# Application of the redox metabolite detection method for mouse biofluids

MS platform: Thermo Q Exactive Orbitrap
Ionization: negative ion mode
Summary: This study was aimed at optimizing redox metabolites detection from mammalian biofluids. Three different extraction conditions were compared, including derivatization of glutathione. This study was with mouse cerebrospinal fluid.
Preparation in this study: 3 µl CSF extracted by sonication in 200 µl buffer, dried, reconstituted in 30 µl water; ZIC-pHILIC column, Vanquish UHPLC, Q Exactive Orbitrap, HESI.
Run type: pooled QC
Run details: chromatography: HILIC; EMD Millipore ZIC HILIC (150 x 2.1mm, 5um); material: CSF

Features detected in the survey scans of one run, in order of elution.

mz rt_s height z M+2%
208.994 443 8.9e4 - -
416.948 443 6.6e4 - -
228.013 443 5.7e4 - -
215.068 443 5.3e4 - -
105.016 443 4.9e4 - -
156.944 443 4.4e4 - -
320.044 443 4.3e4 - -
323.044 443 3.7e4 - -
105.023 445 1.1e5 - -
162.041 445 9.8e4 - -
105.016 445 7.2e4 - -
212.076 445 5.8e4 - -
368.000 445 4.9e4 - -
149.046 445 3.7e4 - -
180.067 446 1.6e5 - -
120.070 446 1.6e5 - -
367.989 446 9.4e4 - -
152.981 446 8.9e4 - -
275.003 448 1.1e5 - -
127.999 448 7.4e4 - -
199.001 448 6.6e4 - -
151.062 449 1.1e5 - -
233.031 449 5.8e4 - -
127.040 449 4.1e4 - -
116.080 449 3.8e4 - -
426.938 450 3.7e5 1 14
260.993 450 1.7e5 - -
416.948 450 1.2e5 1 -
276.988 450 1.1e5 - -
586.994 450 8.1e4 - -
321.986 450 8.0e4 - -
364.992 450 6.5e4 - -
303.975 450 4.1e4 - -
169.992 451 3.6e5 - -
138.986 451 3.4e5 - -
88.004 451 2.7e5 - -
229.987 451 2.0e5 - -
330.048 451 1.8e5 1 -
350.976 451 1.4e5 - -
155.000 451 1.1e5 - -
398.957 451 4.3e4 - -
273.977 451 4.2e4 - -
341.976 451 4.1e4 - -
364.053 451 4.1e4 - -
190.094 452 3.6e5 - -
154.948 452 4.3e4 - -
89.025 454 6.0e5 - -
78.919 454 1.3e5 - -
305.001 455 4.0e4 - -
151.997 455 1.4e5 - -
134.048 455 4.5e4 - -
170.029 455 4.2e4 - -
181.992 455 3.7e4 - -
341.834 457 1.7e5 1 44
172.958 457 1.3e5 - -
339.836 457 1.2e5 - -
403.062 457 1.0e5 - -
261.062 457 8.9e4 - -
169.850 457 8.7e4 - -
222.765 457 7.9e4 - -
224.763 457 7.1e4 - -
288.957 457 6.1e4 - -
386.036 457 6.0e4 1 -
382.064 457 5.7e4 - -
259.046 457 5.2e4 - -
167.852 457 5.0e4 - -
191.990 457 4.0e4 - -
220.768 457 3.9e4 - -
252.936 458 7.8e4 - -
404.046 458 5.1e4 - -
290.955 458 4.5e4 - -
426.939 458 1.7e5 - -
396.972 458 1.2e5 - -
259.985 458 1.2e5 - -
394.993 458 5.9e4 - -
586.995 458 3.9e4 - -
271.960 459 4.6e4 - -
275.014 460 1.2e5 - -
362.995 460 1.1e5 - -
364.992 460 7.5e4 - -
254.934 460 6.8e4 - -
164.981 460 3.9e4 - -
89.025 461 5.8e5 - -
121.030 461 3.6e5 1 -
269.962 461 5.6e4 - -
86.025 461 3.9e4 - -
88.004 463 3.7e5 - -
80.917 463 2.6e5 - -
297.884 463 6.4e4 - -
359.024 463 6.1e4 - -
185.007 463 4.2e4 - -
105.020 464 3.9e5 - -
99.009 464 3.6e5 - -
295.886 464 8.2e4 - -
140.920 464 6.0e4 - -
380.066 464 5.3e4 - -
426.938 465 4.3e5 1 15
260.993 465 2.1e5 1 -
416.948 465 2.1e5 1 -
586.994 465 1.7e5 1 -
